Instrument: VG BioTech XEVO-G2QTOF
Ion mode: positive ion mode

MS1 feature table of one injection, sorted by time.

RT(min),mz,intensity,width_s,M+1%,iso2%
3.98,135.117,2.0e2,2,-,-
3.98,125.097,1.5e2,3,-,-
3.98,209.116,1.4e2,4,-,-
3.98,511.100,3.1e2,6,-,-
3.98,227.130,2.1e2,4,-,-
3.98,387.200,1.7e2,5,-,-
3.98,511.190,1.3e2,9,-,-
3.98,221.116,1.2e2,4,-,-
3.98,253.146,3.4e2,3,-,-
3.98,169.977,3.3e2,10,-,-
3.98,503.190,1.8e2,5,-,-
3.98,208.142,1.8e2,3,-,-
3.98,486.236,1.5e2,4,-,-
4.01,355.108,2.6e2,3,-,-
4.01,147.930,2.3e2,4,-,-
4.01,143.038,1.7e2,7,-,-
4.01,223.136,1.4e2,11,-,-
4.01,98.985,1.3e2,5,-,-
4.02,199.988,2.9e2,4,-,-
4.02,574.285,1.3e2,6,-,-
4.02,171.996,1.6e2,4,-,-
4.02,857.348,1.2e2,6,-,-
4.03,251.170,3.1e2,2,-,-
4.03,533.254,2.0e2,4,-,-
4.03,188.957,1.9e2,4,-,-
4.03,160.097,1.4e2,2,-,-
4.03,193.050,3.2e2,3,-,-
4.03,527.192,1.3e2,4,-,-
4.04,355.103,3.1e2,6,-,-
4.04,611.158,2.7e2,2,-,-
4.04,227.164,1.9e2,4,-,-
4.04,186.948,1.6e2,2,-,-
4.04,199.134,1.4e2,7,-,-
4.04,167.106,1.3e2,4,-,-
4.04,572.252,3.0e2,2,-,-
4.04,583.138,2.1e2,1,-,-
4.05,572.277,4.2e2,4,-,-
4.05,777.247,3.6e2,3,48,-
4.05,171.148,1.7e2,1,-,-
4.06,182.984,3.0e2,12,-,-
4.06,484.202,2.6e2,3,-,-
4.06,225.148,1.4e2,3,-,-
4.07,355.092,1.5e2,9,-,-
4.07,219.107,1.5e2,3,-,-
4.08,873.255,2.0e2,4,-,-
4.08,516.193,1.4e2,4,-,-
4.08,113.963,1.3e2,9,-,-
4.09,476.187,4.6e2,8,-,-
4.09,227.178,3.6e2,4,-,-
4.09,149.930,1.9e2,6,-,-
4.09,837.282,1.5e2,6,-,-
4.09,634.225,1.3e2,8,-,-
4.10,476.193,2.7e2,8,45,-
4.10,191.149,1.6e2,5,-,-
4.10,561.044,1.5e2,6,-,-
4.10,160.099,1.4e2,6,-,-
4.12,447.114,1.8e2,6,-,-
4.16,951.107,1.8e2,5,-,-
4.16,481.108,1.5e2,4,-,-
4.16,839.297,2.0e2,4,-,-
4.16,592.288,1.7e2,3,-,-
4.17,604.255,3.8e2,3,-,-
4.17,153.127,1.4e2,4,-,-
4.17,343.083,1.3e2,3,-,-
4.18,130.970,2.0e2,10,-,-
4.18,626.149,1.7e2,5,-,-
4.18,484.211,1.4e2,3,-,-
4.19,595.158,4.1e2,4,52,-
4.19,671.179,2.4e2,4,-,-
4.19,821.294,2.3e2,4,-,-
4.19,221.154,2.0e2,4,-,-
4.19,141.955,1.4e2,7,-,-
4.19,549.162,1.2e2,4,-,-
4.20,448.102,2.4e2,5,-,-
4.20,344.146,1.8e2,3,-,-
4.20,183.139,1.7e2,5,-,-
4.20,205.122,1.4e2,3,-,-
4.20,164.039,1.2e2,4,-,-
4.21,613.200,4.6e2,3,-,-
4.21,315.133,4.5e2,4,-,-
4.21,666.226,3.4e2,3,-,-
4.21,128.951,2.4e2,3,-,-
4.21,182.987,2.0e2,15,-,-
4.21,607.280,1.9e2,3,-,-
4.21,549.182,1.7e2,5,-,-
4.21,565.203,1.6e2,4,-,-
4.21,169.978,2.3e2,8,-,-
4.21,197.122,1.4e2,6,-,-
4.22,506.198,2.0e2,3,-,-
4.22,648.214,1.7e2,3,-,-
4.22,666.178,1.6e2,3,-,-
4.23,666.212,3.2e2,8,-,-
4.24,186.956,3.7e2,8,-,-
4.24,435.167,2.4e2,3,-,-
4.24,147.043,1.5e2,8,-,-
4.24,224.163,1.2e2,6,-,-
4.25,527.190,3.0e2,6,-,-
4.25,301.035,3.0e2,3,-,-
4.25,355.100,1.8e2,4,-,-
4.25,206.045,1.5e2,3,-,-
